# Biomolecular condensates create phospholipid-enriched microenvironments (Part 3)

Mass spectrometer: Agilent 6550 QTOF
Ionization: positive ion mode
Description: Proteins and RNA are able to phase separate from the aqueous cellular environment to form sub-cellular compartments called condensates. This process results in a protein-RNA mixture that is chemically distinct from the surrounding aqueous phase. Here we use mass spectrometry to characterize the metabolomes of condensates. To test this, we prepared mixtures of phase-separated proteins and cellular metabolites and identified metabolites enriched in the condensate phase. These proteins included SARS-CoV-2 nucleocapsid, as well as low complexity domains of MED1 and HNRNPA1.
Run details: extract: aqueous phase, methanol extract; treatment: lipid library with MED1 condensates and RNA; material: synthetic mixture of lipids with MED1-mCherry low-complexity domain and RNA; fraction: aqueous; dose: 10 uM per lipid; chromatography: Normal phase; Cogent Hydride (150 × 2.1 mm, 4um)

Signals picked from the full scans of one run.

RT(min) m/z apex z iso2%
0.13 177.127 1.3e3 - -
0.15 524.537 1.4e3 - -
0.15 289.220 1.2e3 - -
0.18 410.402 1.8e3 - -
0.20 254.219 1.3e3 - -
0.20 481.460 1.2e3 - -
0.21 259.207 1.6e3 - -
0.21 523.478 1.1e3 - -
0.21 511.450 1.1e3 - -
0.23 263.200 1.3e3 - -
0.25 453.367 1.7e3 - -
0.25 183.174 1.6e3 - -
0.25 421.403 1.6e3 - -
0.25 469.404 1.5e3 - -
0.25 125.060 1.5e3 - -
0.25 442.422 1.3e3 - -
0.26 331.266 1.9e3 - -
0.26 414.389 1.5e3 - -
0.26 204.159 1.5e3 - -
0.26 438.432 1.5e3 - -
0.26 511.490 1.4e3 - -
0.26 414.286 1.2e3 - -
0.26 385.270 1.2e3 - -
0.30 407.387 1.1e3 - -
0.31 357.276 2.1e3 - -
0.31 413.341 1.9e3 - -
0.31 244.156 1.7e3 - -
0.31 493.460 1.6e3 - -
0.31 113.096 1.6e3 - -
0.31 342.229 1.6e3 - -
0.31 456.438 1.5e3 - -
0.31 402.356 1.5e3 - -
0.31 165.127 1.5e3 - -
0.31 509.463 1.4e3 - -
0.31 301.216 1.4e3 - -
0.31 498.484 1.0e3 - -
0.33 239.237 1.2e3 - -
0.35 382.371 1.8e3 - -
0.35 580.562 1.4e3 - -
0.35 470.453 1.3e3 - -
0.35 315.307 1.2e3 - -
0.35 594.580 1.1e3 - -
0.36 228.165 1.9e3 - -
0.36 430.317 1.7e3 - -
0.36 107.085 1.6e3 - -
0.36 268.235 1.5e3 - -
0.36 438.397 1.4e3 - -
0.36 263.200 1.4e3 - -
0.36 449.435 1.2e3 - -
0.36 554.512 1.1e3 - -
0.36 246.205 1.1e3 - -
0.38 188.164 1.5e3 - -
0.38 151.148 1.3e3 - -
0.40 387.329 1.4e3 - -
0.40 305.248 1.3e3 - -
0.40 310.281 1.3e3 - -
0.40 181.085 1.1e3 - -
0.41 399.364 2.5e3 - -
0.41 372.344 2.1e3 - -
0.41 467.412 2.0e3 - -
0.41 155.070 1.9e3 - -
0.41 141.128 1.8e3 - -
0.41 318.262 1.7e3 - -
0.41 383.288 1.6e3 - -
0.41 483.458 1.6e3 - -
0.41 100.076 1.4e3 - -
0.41 566.513 1.3e3 - -
0.41 500.395 1.3e3 - -
0.41 159.157 1.3e3 - -
0.41 345.283 1.2e3 - -
0.41 472.363 1.2e3 - -
0.41 457.368 9.9e2 - -
0.43 329.248 1.7e3 - -
0.43 147.117 1.3e3 - -
0.45 207.137 1.9e3 - -
0.45 396.350 1.6e3 - -
0.45 401.343 1.6e3 - -
0.45 428.406 1.5e3 - -
0.45 341.242 1.5e3 - -
0.45 250.182 1.3e3 - -
0.45 154.124 1.3e3 - -
0.45 232.190 1.3e3 - -
0.45 510.520 1.3e3 - -
0.45 495.444 1.1e3 - -
0.46 343.301 2.4e3 - -
0.46 414.392 2.2e3 - -
0.46 538.483 1.7e3 - -
0.46 512.429 1.7e3 - -
0.46 419.313 1.6e3 - -
0.46 436.342 1.6e3 - -
0.46 281.174 1.4e3 - -
0.46 552.500 1.4e3 - -
0.46 486.414 1.3e3 - -
0.46 254.219 1.3e3 - -
0.46 484.468 1.2e3 - -
0.46 196.137 1.2e3 - -
0.46 402.286 1.1e3 - -
0.50 424.419 1.2e3 - -
0.51 329.288 2.7e3 - -
0.51 357.318 2.6e3 - -
0.51 240.167 1.3e3 - -
0.61 279.160 4.7e4 - -
0.61 171.138 3.6e4 - -
0.61 209.189 3.3e4 - -
0.61 433.103 3.0e4 - -
0.61 222.120 2.6e4 - -
0.63 280.191 2.8e4 - -
0.65 214.086 3.8e4 - -
0.65 253.264 3.2e4 - -
0.66 236.165 3.2e4 - -
0.66 224.165 3.2e4 - -
0.66 199.169 3.0e4 - -
0.66 323.186 2.5e4 - -
0.66 312.203 2.4e4 - -
0.68 168.102 5.0e4 - -
0.68 331.054 4.1e4 - -
0.68 299.223 2.5e4 - -
0.69 203.106 3.0e4 - -
0.73 641.108 3.5e4 - -
0.83 143.082 3.8e4 - -
0.86 196.170 3.0e4 - -
0.88 227.200 4.7e4 - -
0.88 213.185 4.3e4 - -
0.88 342.227 3.2e4 - -
0.88 354.286 2.6e4 - -
0.89 370.259 3.3e4 - -
0.91 432.238 4.5e4 - -
0.91 239.159 3.4e4 - -
0.93 327.254 2.9e4 - -
0.93 374.290 1.9e4 - -
0.94 249.185 2.9e4 - -
0.94 369.301 1.9e4 - -
0.98 706.453 2.6e4 - -
0.99 440.268 2.4e4 - -
1.01 350.327 3.9e4 - -
1.01 934.640 3.7e4 1 -
1.01 275.257 2.4e4 - -
1.01 444.300 2.4e4 - -
1.02 394.353 4.7e4 1 -
1.02 364.342 3.6e4 - -
1.02 333.307 2.2e4 - -
1.02 430.283 2.2e4 - -
1.02 292.279 1.9e4 - -
1.02 347.322 1.9e4 - -
1.02 391.343 1.8e4 - -
1.04 474.310 4.7e4 - -
1.04 325.273 3.5e4 - -
1.04 372.239 3.4e4 - -
1.04 903.379 2.7e4 - -
1.04 339.289 2.6e4 - -
1.04 382.263 2.2e4 - -
1.04 332.243 1.8e4 - -
1.04 480.426 1.8e4 - -
1.04 219.174 1.7e4 - -
1.04 388.306 1.6e4 - -
1.06 311.257 4.7e4 - -
1.06 518.338 3.4e4 - -
1.06 553.275 2.8e4 - -
1.06 328.212 2.1e4 - -
1.06 342.302 2.0e4 - -
1.06 383.318 1.7e4 - -
1.07 524.453 2.4e4 - -
1.07 407.339 1.7e4 - -
1.09 330.265 2.4e4 - -
1.09 325.310 2.1e4 - -
1.09 372.315 2.1e4 - -
1.09 137.096 1.5e4 - -
1.11 548.347 3.4e4 - -
1.11 267.195 3.1e4 - -
1.11 355.285 2.6e4 - -
1.11 357.302 1.7e4 - -
1.11 288.219 1.5e4 - -
1.11 165.091 1.5e4 - -
1.12 269.211 5.4e4 - -
1.12 161.096 2.4e4 - -
1.12 369.336 2.0e4 - -
1.12 254.140 1.8e4 - -
1.12 261.168 1.5e4 - -
1.12 397.367 1.5e4 - -
1.14 283.226 4.4e4 - -
1.14 285.207 3.8e4 - -
1.14 313.237 3.5e4 - -
1.14 195.138 3.5e4 - -
1.14 243.159 3.0e4 - -
1.14 323.185 3.0e4 - -
1.14 311.294 2.9e4 - -
1.14 349.346 2.7e4 - -
1.14 309.171 2.7e4 - -
1.14 246.170 2.5e4 - -
1.14 429.319 2.4e4 - -
1.14 301.240 2.4e4 - -
1.14 493.327 2.2e4 - -
1.14 267.159 2.1e4 - -
1.14 329.271 2.0e4 - -
1.14 183.102 2.0e4 - -
1.14 328.287 1.9e4 - -
1.14 273.208 1.9e4 - -
1.14 316.251 1.9e4 - -
1.14 273.175 1.9e4 - -
1.14 109.101 1.8e4 - -
1.14 358.297 1.8e4 - -
1.14 339.335 1.8e4 - -
1.14 258.208 1.8e4 - -
1.14 185.117 1.7e4 - -
1.14 232.155 1.7e4 - -
1.14 473.265 1.7e4 - -
1.14 264.196 1.5e4 - -
1.14 235.169 1.5e4 - -
1.14 309.279 1.5e4 - -
1.14 250.182 1.5e4 - -
1.14 123.044 1.4e4 - -
1.14 427.378 1.4e4 - -
1.14 419.088 1.4e4 - -
1.14 429.249 1.4e4 - -
1.14 275.236 1.4e4 - -
1.14 583.414 1.4e4 - -
1.14 285.133 1.3e4 - -
1.14 270.171 1.3e4 - -
1.14 298.244 1.3e4 - -
1.16 307.300 5.2e4 1 -
1.16 154.086 5.1e4 - -
1.16 209.156 4.7e4 - -
1.16 227.164 4.6e4 - -
1.16 213.149 3.9e4 - -
1.16 341.305 2.9e4 - -
1.16 341.270 2.7e4 - -
1.16 199.134 2.7e4 - -
1.16 251.199 2.2e4 - -
1.16 300.255 2.1e4 - -
1.16 473.345 1.9e4 - -
1.16 265.181 1.9e4 - -
1.16 341.196 1.9e4 - -
1.16 568.478 1.9e4 - -
1.16 220.144 1.8e4 - -
1.16 357.296 1.8e4 - -
1.16 287.187 1.8e4 - -
1.16 620.405 1.7e4 - -
1.16 123.080 1.6e4 - -
1.16 282.279 1.5e4 - -
1.16 283.190 1.4e4 - -
1.16 255.125 1.4e4 - -
1.16 343.247 1.2e4 - -
1.17 312.188 4.9e4 - -
1.17 526.432 4.8e4 1 -
1.17 207.065 4.6e4 - -
1.17 368.255 4.0e4 1 -
1.17 592.372 3.7e4 - -
1.17 299.258 3.6e4 - -
1.17 257.176 3.5e4 - -
1.17 327.289 3.3e4 - -
1.17 299.222 3.2e4 - -
1.17 317.056 3.2e4 - -
1.17 582.301 3.0e4 - -
1.17 236.128 2.9e4 - -
1.17 223.169 2.6e4 - -
1.17 257.211 2.6e4 - -
1.17 256.263 2.3e4 - -
1.17 163.075 2.3e4 - -
1.17 210.117 2.2e4 - -
1.17 267.229 2.1e4 - -
1.17 281.210 1.9e4 - -
1.17 244.191 1.9e4 - -
1.17 275.164 1.9e4 - -
1.17 279.231 1.8e4 - -
1.17 261.242 1.8e4 - -
1.17 281.247 1.8e4 - -
1.17 279.268 1.8e4 - -
1.17 585.430 1.8e4 - -
1.17 309.205 1.8e4 - -
1.17 356.319 1.8e4 - -
1.17 383.351 1.8e4 - -
1.17 225.184 1.8e4 - -
1.17 338.233 1.7e4 - -
1.17 303.270 1.6e4 - -
1.17 200.129 1.6e4 - -
1.17 211.169 1.6e4 - -
1.17 399.343 1.3e4 - -
1.17 569.435 1.3e4 - -
1.19 297.242 5.1e4 - -
1.19 276.195 5.1e4 - -
1.19 241.181 4.9e4 - -
1.19 255.232 4.9e4 - -
1.19 313.273 4.4e4 - -
1.19 254.175 4.3e4 - -
1.19 297.279 4.3e4 - -
1.19 283.263 3.8e4 - -
1.19 271.226 3.1e4 - -
1.19 181.122 2.5e4 - -
1.19 284.295 2.5e4 - -
1.19 355.320 2.5e4 - -
1.19 167.107 2.4e4 - -
1.19 230.175 2.3e4 - -
1.19 287.227 2.3e4 - -
1.19 353.305 2.2e4 - -
1.19 211.133 2.2e4 - -
1.19 267.123 2.1e4 - -
1.19 286.239 2.1e4 - -
1.19 343.287 2.0e4 - -
1.19 363.362 2.0e4 - -
1.19 289.250 2.0e4 - -
1.19 95.085 1.9e4 - -
1.19 327.078 1.9e4 - -
1.19 219.102 1.8e4 - -
1.19 181.050 1.7e4 - -
1.19 222.148 1.7e4 - -
1.19 169.086 1.7e4 - -
1.19 313.145 1.7e4 - -
1.19 216.159 1.7e4 - -
1.19 172.097 1.6e4 - -
1.19 353.340 1.6e4 - -
1.19 199.097 1.6e4 - -
1.19 229.179 1.6e4 - -
1.19 318.227 1.5e4 - -
1.19 202.144 1.5e4 - -
1.19 179.107 1.4e4 - -
1.19 228.232 1.4e4 - -
1.19 195.102 1.4e4 - -
1.19 205.086 1.3e4 - -
1.19 252.124 1.3e4 - -
1.19 89.034 1.3e4 - -
1.19 214.122 1.1e4 - -
1.21 285.242 3.9e4 - -
1.21 271.191 3.7e4 - -
1.21 149.060 3.5e4 - -
1.21 229.144 2.7e4 - -
1.21 314.271 2.5e4 - -
1.21 111.044 2.3e4 - -
1.21 253.215 2.3e4 - -
1.21 272.223 2.0e4 - -
1.21 197.117 1.9e4 - -
1.21 215.128 1.9e4 - -
1.21 259.193 1.8e4 - -
1.21 197.153 1.8e4 - -
1.21 278.210 1.8e4 - -
1.21 239.199 1.8e4 - -
1.21 301.206 1.6e4 - -
1.21 392.288 1.5e4 - -
1.21 269.139 1.4e4 - -
1.21 262.179 1.4e4 - -
1.21 347.013 1.4e4 - -
1.21 612.505 1.4e4 - -
1.21 623.328 1.4e4 - -
1.21 233.190 1.1e4 - -
1.22 517.370 1.3e4 - -
1.24 636.399 5.1e4 - -
1.24 570.457 3.9e4 - -
1.26 688.521 4.0e4 - -
1.26 914.435 3.3e4 1 -
1.26 614.485 2.9e4 - -
1.27 943.422 2.7e4 1 -
1.27 381.986 1.9e4 - -
1.29 788.552 1.4e4 - -
1.29 406.235 1.1e4 - -
1.31 721.507 3.0e4 1 -
1.31 902.897 2.2e4 - -
1.31 1337.078 1.5e4 - -
1.31 616.478 1.0e4 - -
1.31 670.469 7.1e3 - -
1.32 1344.574 4.6e4 2 -
1.32 963.658 1.9e4 1 -
1.32 588.447 1.7e4 - -
1.32 647.459 1.3e4 1 -
1.32 31.497 1.1e4 - -
1.32 1063.711 9.9e3 - -
1.34 968.485 2.9e4 1 -
1.34 763.554 2.7e4 1 -
1.34 1220.544 2.7e4 2 -
1.34 863.606 2.5e4 1 -
1.34 695.359 1.4e4 - -
1.34 1041.655 1.2e4 - -
1.34 623.386 1.2e4 - -
1.36 726.372 3.8e4 1 -
1.36 473.318 3.6e4 - -
1.36 798.392 2.8e4 1 -
1.36 941.602 2.5e4 1 -
1.36 914.472 2.3e4 1 -
1.36 800.408 2.0e4 1 -
1.36 487.332 1.7e4 - -
1.36 1048.440 1.5e4 - -
1.36 669.332 1.4e4 - -
1.36 918.447 1.1e4 - -
1.36 696.351 8.9e3 - -
1.37 541.393 5.1e4 - -
1.37 537.192 4.6e4 1 -
1.37 628.297 4.2e4 - -
1.37 648.337 4.1e4 - -
1.37 613.302 3.5e4 - -
1.37 505.320 3.0e4 - -
1.37 522.250 2.9e4 - -
1.37 600.338 2.7e4 - -
1.37 590.293 2.6e4 - -
1.37 666.350 2.6e4 - -
1.37 633.342 2.6e4 - -
1.37 610.332 2.5e4 - -
1.37 523.177 2.5e4 - -
1.37 575.299 2.4e4 - -
1.37 621.312 1.6e4 - -
1.37 848.411 1.5e4 - -
1.37 722.385 1.5e4 - -
1.37 646.323 1.4e4 - -
